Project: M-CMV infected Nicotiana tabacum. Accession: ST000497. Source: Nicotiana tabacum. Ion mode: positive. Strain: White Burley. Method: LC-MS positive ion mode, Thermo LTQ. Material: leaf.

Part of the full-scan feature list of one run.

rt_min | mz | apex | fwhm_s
0.94 | 132.1 | 3.4e4 | 2
0.94 | 284.1 | 1.8e4 | 3
0.94 | 292.0 | 1.7e4 | 2
0.94 | 212.0 | 3.8e4 | 2
0.94 | 123.1 | 2.1e4 | 18
0.94 | 218.1 | 1.6e4 | 8
0.95 | 88.0 | 2.8e4 | 13
0.96 | 208.1 | 2.2e4 | 6
0.96 | 122.1 | 1.9e4 | 6
0.96 | 395.2 | 1.5e4 | 2
0.96 | 487.1 | 5.4e4 | 2
0.96 | 396.0 | 4.2e4 | 1
0.96 | 191.0 | 2.5e4 | 2
0.96 | 305.1 | 1.6e4 | 5
0.97 | 220.2 | 5.0e4 | 2
0.97 | 300.2 | 3.4e4 | 3
0.97 | 235.1 | 3.2e4 | 2
0.97 | 234.1 | 2.1e4 | 10
0.97 | 295.9 | 1.7e4 | 7
0.97 | 221.1 | 1.4e4 | 5
0.97 | 178.0 | 1.3e4 | 11
0.98 | 233.2 | 2.9e4 | 3
0.99 | 174.1 | 6.3e4 | 3
1.00 | 484.3 | 1.8e4 | 2
1.00 | 186.1 | 5.0e4 | 6
1.00 | 346.1 | 2.5e4 | 2
1.01 | 217.1 | 3.0e4 | 3
1.01 | 342.1 | 1.3e4 | 4
1.02 | 219.1 | 6.2e4 | 4
1.02 | 86.0 | 3.3e4 | 2
1.02 | 222.1 | 1.5e4 | 8
1.04 | 101.0 | 3.0e4 | 31
1.04 | 189.1 | 3.0e4 | 2
1.04 | 295.2 | 1.7e4 | 4
1.05 | 278.4 | 1.6e4 | 2
1.06 | 238.1 | 4.7e4 | 3
1.06 | 192.2 | 4.2e4 | 2
1.06 | 194.2 | 2.4e4 | 2
1.06 | 196.0 | 2.3e4 | 6
1.06 | 251.9 | 1.3e4 | 3
1.06 | 284.2 | 1.3e4 | 7
1.09 | 447.9 | 3.7e4 | 2
1.09 | 243.0 | 2.9e4 | 2
1.09 | 316.1 | 1.4e4 | 3
1.09 | 230.0 | 1.3e4 | 3
1.09 | 128.1 | 1.3e4 | 6
1.09 | 317.3 | 1.6e4 | 2
1.09 | 318.0 | 1.4e4 | 2
1.10 | 296.9 | 5.0e4 | 2
1.10 | 221.9 | 4.8e4 | 2
1.10 | 427.0 | 3.8e4 | 2
1.10 | 160.2 | 2.5e4 | 3
1.11 | 130.1 | 5.8e4 | 3
1.11 | 263.2 | 2.8e4 | 2
1.12 | 607.8 | 3.2e4 | 2
1.12 | 415.1 | 3.1e4 | 2
1.12 | 392.0 | 2.1e4 | 2
1.12 | 760.0 | 1.5e4 | 3
1.13 | 226.0 | 6.6e4 | 2
1.13 | 430.9 | 3.8e4 | 3
1.13 | 107.1 | 3.6e4 | 2
1.13 | 402.7 | 3.2e4 | 3
1.13 | 175.1 | 3.1e4 | 3
1.13 | 609.0 | 2.6e4 | 2
1.13 | 610.1 | 2.5e4 | 2
1.13 | 510.9 | 2.4e4 | 2
1.13 | 512.9 | 1.7e4 | 1
1.13 | 403.8 | 1.6e4 | 3
1.13 | 543.0 | 1.5e4 | 2
1.13 | 358.2 | 1.3e4 | 3
1.13 | 342.1 | 1.3e4 | 3
1.13 | 301.8 | 3.7e4 | 1
1.13 | 509.9 | 2.3e4 | 2
1.13 | 225.3 | 1.8e4 | 3
1.13 | 213.1 | 1.6e4 | 3
1.14 | 142.2 | 3.5e4 | 2
1.14 | 491.2 | 1.6e4 | 1
1.14 | 295.5 | 1.5e4 | 3
1.15 | 356.1 | 6.0e4 | 2
1.15 | 220.2 | 1.5e4 | 3
1.16 | 215.2 | 7.3e4 | 2
1.16 | 286.1 | 3.5e4 | 2
1.16 | 624.1 | 3.2e4 | 2
1.16 | 190.1 | 3.1e4 | 2
1.16 | 206.1 | 2.4e4 | 3
1.16 | 244.3 | 1.7e4 | 2
1.16 | 344.2 | 1.6e4 | 2
1.16 | 341.1 | 1.5e4 | 3
1.16 | 229.2 | 5.3e4 | 2
1.16 | 638.2 | 3.6e4 | 1
1.16 | 314.1 | 2.6e4 | 2
1.16 | 231.2 | 2.5e4 | 2
1.16 | 247.2 | 1.6e4 | 2
1.16 | 258.2 | 1.5e4 | 2
1.16 | 158.3 | 1.3e4 | 2
1.17 | 195.1 | 7.1e4 | 2
1.17 | 362.0 | 5.4e4 | 6
1.17 | 360.3 | 5.3e4 | 3
1.17 | 323.2 | 4.9e4 | 3
1.17 | 423.1 | 1.7e4 | 2
1.18 | 591.2 | 1.7e4 | 1
1.18 | 264.0 | 1.4e4 | 3
1.18 | 178.1 | 1.3e4 | 4
1.20 | 83.0 | 2.9e4 | 4
1.20 | 440.2 | 2.9e4 | 8
1.20 | 238.2 | 2.0e4 | 4
1.20 | 646.0 | 1.5e4 | 3
1.20 | 615.0 | 1.3e4 | 3
1.21 | 631.4 | 1.3e4 | 4
1.22 | 235.2 | 4.8e4 | 6
1.22 | 80.2 | 2.9e4 | 4
1.22 | 441.8 | 1.3e4 | 5
1.22 | 88.0 | 3.5e4 | 8
1.22 | 646.7 | 2.8e4 | 3
1.22 | 175.1 | 2.2e4 | 4
1.22 | 630.8 | 1.9e4 | 6
1.23 | 362.9 | 6.6e4 | 3
1.23 | 441.0 | 4.8e4 | 9
1.23 | 238.8 | 3.1e4 | 6
1.23 | 236.9 | 2.7e4 | 9
1.23 | 838.7 | 2.5e4 | 2
1.24 | 354.0 | 2.7e4 | 3
1.25 | 440.4 | 4.0e4 | 4
1.25 | 110.1 | 2.2e4 | 5
1.25 | 81.1 | 1.3e4 | 7
1.26 | 406.9 | 6.9e4 | 6
1.26 | 224.1 | 5.7e4 | 3
1.26 | 838.3 | 2.8e4 | 4
1.26 | 174.2 | 2.4e4 | 2
1.26 | 522.1 | 2.4e4 | 3
1.26 | 226.1 | 1.3e4 | 7
1.27 | 172.1 | 6.8e4 | 3
1.27 | 110.9 | 6.4e4 | 7
1.27 | 170.1 | 5.6e4 | 2
1.27 | 439.1 | 5.4e4 | 6
1.27 | 352.3 | 2.5e4 | 2
1.27 | 286.4 | 1.7e4 | 3
1.27 | 806.6 | 1.6e4 | 3
1.27 | 364.0 | 1.5e4 | 6
1.28 | 215.1 | 6.0e4 | 8
1.28 | 400.4 | 5.9e4 | 3
1.28 | 515.4 | 5.2e4 | 2
1.28 | 316.1 | 4.7e4 | 2
1.28 | 536.0 | 1.5e4 | 4
1.28 | 436.0 | 1.4e4 | 7
1.28 | 632.8 | 1.3e4 | 6
1.28 | 629.8 | 1.3e4 | 3
1.28 | 401.0 | 6.6e4 | 4
1.28 | 292.3 | 3.7e4 | 2
1.28 | 230.2 | 1.3e4 | 4
1.29 | 214.2 | 3.0e4 | 2
1.29 | 344.2 | 1.3e4 | 4
1.29 | 324.9 | 2.9e4 | 2
1.29 | 235.2 | 2.4e4 | 5
1.30 | 321.3 | 2.8e4 | 2
1.30 | 160.2 | 2.4e4 | 14
1.31 | 200.1 | 3.9e4 | 3
1.31 | 245.2 | 3.6e4 | 2
1.31 | 129.1 | 1.9e4 | 4
1.31 | 227.1 | 1.4e4 | 4
1.31 | 339.9 | 4.0e4 | 2
1.31 | 107.0 | 3.6e4 | 2
1.31 | 307.4 | 2.1e4 | 2
1.31 | 201.1 | 1.9e4 | 7
1.31 | 295.4 | 1.6e4 | 5
1.31 | 384.1 | 1.5e4 | 2
1.31 | 252.0 | 1.5e4 | 2
1.32 | 338.8 | 7.1e4 | 2
1.32 | 308.0 | 2.6e4 | 2
1.32 | 337.8 | 1.9e4 | 3
1.33 | 290.1 | 6.8e4 | 2
1.33 | 321.9 | 6.1e4 | 2
1.33 | 267.1 | 4.4e4 | 2
1.33 | 323.0 | 4.3e4 | 2
1.33 | 439.0 | 4.0e4 | 2
1.33 | 288.1 | 2.7e4 | 3
1.33 | 366.1 | 2.2e4 | 2
1.33 | 446.6 | 1.4e4 | 2
1.34 | 341.0 | 5.1e4 | 4
1.34 | 221.2 | 3.2e4 | 2
1.34 | 292.0 | 2.3e4 | 3
1.34 | 413.4 | 2.3e4 | 2
1.34 | 342.0 | 2.2e4 | 3
1.34 | 515.5 | 2.0e4 | 2
1.34 | 289.2 | 2.0e4 | 2
1.34 | 306.2 | 1.4e4 | 3
1.34 | 214.1 | 4.3e4 | 2
1.34 | 274.2 | 2.4e4 | 4
1.34 | 309.0 | 1.7e4 | 2
1.34 | 296.2 | 1.4e4 | 7
1.34 | 346.2 | 1.3e4 | 2
1.35 | 249.1 | 3.1e4 | 2
1.35 | 122.1 | 1.4e4 | 4
1.36 | 295.8 | 1.6e4 | 4
1.36 | 312.2 | 1.5e4 | 4
1.36 | 477.1 | 1.3e4 | 1
1.36 | 377.2 | 1.3e4 | 5
1.36 | 208.1 | 2.6e4 | 2
1.36 | 259.1 | 1.5e4 | 3
1.37 | 323.1 | 7.5e4 | 2
1.37 | 270.1 | 3.1e4 | 2
1.37 | 464.0 | 1.5e4 | 3
1.37 | 375.1 | 6.6e4 | 2
1.37 | 416.0 | 4.7e4 | 2
1.37 | 374.0 | 2.1e4 | 2
1.37 | 319.2 | 1.5e4 | 2
1.37 | 614.4 | 1.5e4 | 2
1.37 | 327.2 | 1.4e4 | 2
1.38 | 425.9 | 6.5e4 | 1
1.38 | 190.1 | 4.9e4 | 2
1.38 | 429.2 | 4.7e4 | 2
1.38 | 232.1 | 4.5e4 | 2
1.38 | 425.3 | 3.1e4 | 4
1.38 | 453.8 | 2.9e4 | 2
1.38 | 674.8 | 2.0e4 | 2
1.38 | 113.1 | 1.7e4 | 2
1.38 | 672.0 | 1.5e4 | 2
1.38 | 357.2 | 1.5e4 | 3
1.38 | 916.9 | 1.5e4 | 2
1.38 | 314.2 | 1.5e4 | 6
1.38 | 511.0 | 1.5e4 | 2
1.38 | 424.0 | 1.4e4 | 4
1.39 | 189.1 | 5.6e4 | 2
1.39 | 267.2 | 4.6e4 | 2
1.39 | 558.6 | 2.8e4 | 2
1.39 | 453.2 | 2.7e4 | 1
1.39 | 177.1 | 2.5e4 | 4
1.39 | 307.2 | 2.5e4 | 3
1.39 | 733.9 | 1.7e4 | 2
1.39 | 238.2 | 1.4e4 | 6
1.39 | 315.1 | 1.3e4 | 4
1.40 | 142.1 | 5.8e4 | 2
1.40 | 260.2 | 2.9e4 | 2
1.40 | 266.2 | 1.4e4 | 5
1.40 | 193.0 | 4.7e4 | 2
1.40 | 156.1 | 2.9e4 | 2
1.40 | 184.1 | 2.9e4 | 15
1.40 | 248.1 | 2.6e4 | 2
1.40 | 174.1 | 2.0e4 | 6
1.41 | 247.1 | 2.5e4 | 6
1.41 | 269.2 | 1.9e4 | 3
1.41 | 240.2 | 1.5e4 | 9
1.42 | 441.0 | 3.9e4 | 2
1.42 | 261.3 | 3.6e4 | 3
1.42 | 209.3 | 3.3e4 | 8
1.42 | 324.9 | 2.7e4 | 3
1.42 | 237.1 | 1.9e4 | 5
1.42 | 281.2 | 1.6e4 | 4
1.42 | 264.2 | 1.4e4 | 2
1.42 | 192.1 | 5.5e4 | 3
1.42 | 141.1 | 4.2e4 | 2
1.42 | 353.8 | 2.8e4 | 2
1.42 | 241.2 | 2.7e4 | 13
1.42 | 364.1 | 1.9e4 | 2
1.42 | 396.0 | 1.8e4 | 3
1.42 | 353.1 | 1.4e4 | 4
1.42 | 408.1 | 1.4e4 | 2
1.43 | 242.2 | 1.9e4 | 6
1.43 | 684.2 | 1.4e4 | 3
1.44 | 235.1 | 1.9e4 | 8
1.44 | 175.1 | 1.8e4 | 4
1.44 | 599.5 | 1.8e4 | 2
1.44 | 303.5 | 1.7e4 | 8
1.44 | 395.3 | 1.3e4 | 4
1.45 | 226.1 | 7.5e4 | 2
1.45 | 235.9 | 4.4e4 | 6
1.45 | 219.1 | 4.4e4 | 2
1.45 | 204.2 | 6.8e4 | 5
1.45 | 188.1 | 6.5e4 | 2
1.45 | 291.2 | 3.7e4 | 2
1.45 | 286.2 | 3.7e4 | 2
1.45 | 236.1 | 3.5e4 | 5
1.45 | 253.1 | 3.0e4 | 3
1.45 | 162.1 | 2.5e4 | 5
1.45 | 392.1 | 1.3e4 | 4
1.47 | 322.1 | 2.3e4 | 3
1.47 | 157.1 | 4.9e4 | 2
1.47 | 307.1 | 4.5e4 | 2
1.47 | 159.1 | 3.9e4 | 19
1.47 | 294.2 | 1.5e4 | 5
1.48 | 149.0 | 6.2e4 | 2
1.48 | 295.5 | 2.9e4 | 4
1.48 | 410.1 | 2.4e4 | 2
1.48 | 254.1 | 2.3e4 | 2
1.48 | 131.0 | 2.2e4 | 9
1.48 | 276.2 | 1.3e4 | 4
1.49 | 263.1 | 4.7e4 | 2
1.49 | 105.2 | 2.9e4 | 9
1.49 | 214.1 | 2.0e4 | 2
1.49 | 295.0 | 2.0e4 | 4
1.49 | 217.1 | 1.6e4 | 17
1.49 | 154.1 | 1.5e4 | 3
1.49 | 116.0 | 2.9e4 | 15
1.50 | 284.1 | 3.0e4 | 2
1.50 | 233.2 | 2.2e4 | 3
1.51 | 200.1 | 3.4e4 | 3
1.51 | 178.1 | 1.7e4 | 7
1.52 | 252.1 | 4.4e4 | 2
1.52 | 346.2 | 4.2e4 | 2
1.52 | 479.4 | 3.5e4 | 1
1.52 | 207.2 | 2.3e4 | 4
1.52 | 251.1 | 1.3e4 | 5
1.53 | 157.1 | 7.1e4 | 3
1.53 | 590.2 | 6.5e4 | 2
1.53 | 434.0 | 3.5e4 | 2
1.53 | 370.2 | 2.6e4 | 3
1.53 | 297.0 | 2.3e4 | 2
1.53 | 482.2 | 2.3e4 | 2
1.53 | 481.7 | 2.0e4 | 3
1.53 | 481.1 | 1.9e4 | 2
1.53 | 322.1 | 1.5e4 | 2
1.53 | 218.1 | 1.4e4 | 19
1.53 | 719.7 | 1.4e4 | 2
1.53 | 315.2 | 1.3e4 | 4
1.54 | 166.9 | 4.4e4 | 4
1.54 | 89.1 | 3.4e4 | 3
1.54 | 337.3 | 3.1e4 | 2
1.54 | 387.4 | 2.8e4 | 2
1.54 | 420.9 | 2.3e4 | 3
1.54 | 371.1 | 2.1e4 | 2
1.54 | 360.3 | 1.5e4 | 2
1.54 | 472.1 | 1.5e4 | 2
1.54 | 367.2 | 1.2e4 | 3
1.54 | 265.3 | 3.5e4 | 3
1.54 | 326.9 | 2.8e4 | 3
1.54 | 291.1 | 1.7e4 | 3
1.54 | 587.3 | 1.4e4 | 2
1.54 | 374.3 | 1.3e4 | 2
1.55 | 263.1 | 2.6e4 | 3
1.55 | 412.1 | 1.7e4 | 3
1.56 | 288.2 | 3.6e4 | 2
1.56 | 306.2 | 1.7e4 | 2
1.57 | 680.2 | 4.1e4 | 2
1.57 | 229.2 | 2.4e4 | 2
1.57 | 295.0 | 2.3e4 | 2
1.57 | 300.1 | 2.2e4 | 5
1.57 | 314.2 | 1.9e4 | 3
1.57 | 462.3 | 1.5e4 | 3
1.57 | 330.2 | 1.4e4 | 2
1.57 | 659.3 | 1.3e4 | 3
1.57 | 323.5 | 1.3e4 | 10
1.58 | 375.2 | 5.9e4 | 3
1.58 | 224.1 | 2.0e4 | 9
1.58 | 446.1 | 1.2e4 | 2
1.59 | 152.0 | 5.2e4 | 3
1.59 | 294.2 | 1.9e4 | 4
1.60 | 261.2 | 2.0e4 | 2
1.60 | 404.1 | 1.6e4 | 2
1.61 | 146.1 | 3.8e4 | 3
1.62 | 242.1 | 2.5e4 | 3
1.62 | 239.2 | 1.7e4 | 3
1.62 | 268.1 | 1.4e4 | 2
1.62 | 253.1 | 1.3e4 | 4
1.62 | 328.1 | 3.3e4 | 2
1.63 | 162.2 | 2.4e4 | 7
1.64 | 240.2 | 2.6e4 | 2
1.64 | 226.1 | 3.3e4 | 2
1.64 | 295.9 | 3.0e4 | 9
1.64 | 374.2 | 1.4e4 | 2
1.64 | 121.0 | 1.4e4 | 21
1.65 | 203.1 | 7.1e4 | 2
1.65 | 230.1 | 5.0e4 | 2
1.65 | 134.1 | 1.9e4 | 9
1.65 | 305.1 | 1.9e4 | 10
1.65 | 271.2 | 1.7e4 | 4
1.65 | 252.2 | 1.4e4 | 2
1.66 | 237.1 | 1.8e4 | 5
1.66 | 280.1 | 5.0e4 | 21
1.66 | 191.0 | 3.8e4 | 2
1.66 | 366.1 | 1.8e4 | 2
1.66 | 221.2 | 1.5e4 | 2
1.66 | 261.1 | 1.5e4 | 2
1.68 | 275.3 | 2.7e4 | 2
1.68 | 291.2 | 2.7e4 | 2
1.68 | 371.2 | 2.5e4 | 2
1.68 | 295.2 | 2.4e4 | 3
1.68 | 294.2 | 2.1e4 | 3
1.68 | 320.0 | 1.5e4 | 2
1.69 | 189.1 | 2.6e4 | 2
1.69 | 333.3 | 1.6e4 | 2
1.69 | 158.2 | 1.4e4 | 22
1.69 | 311.3 | 1.3e4 | 2
1.69 | 156.1 | 5.7e4 | 2
1.69 | 253.2 | 2.4e4 | 2
1.70 | 234.0 | 3.5e4 | 7
1.70 | 284.2 | 1.8e4 | 2
1.70 | 296.9 | 1.3e4 | 2
1.72 | 238.0 | 6.9e4 | 2
1.72 | 366.1 | 5.3e4 | 4
1.72 | 213.0 | 3.4e4 | 2
1.72 | 120.0 | 2.6e4 | 4
1.72 | 175.0 | 2.4e4 | 2
1.72 | 326.1 | 1.5e4 | 3
1.72 | 459.2 | 1.3e4 | 2
1.73 | 303.7 | 4.7e4 | 2
1.73 | 428.1 | 2.7e4 | 3
1.73 | 363.3 | 1.3e4 | 3
1.74 | 538.3 | 4.2e4 | 2
1.74 | 217.1 | 3.7e4 | 2
1.74 | 320.1 | 3.0e4 | 3
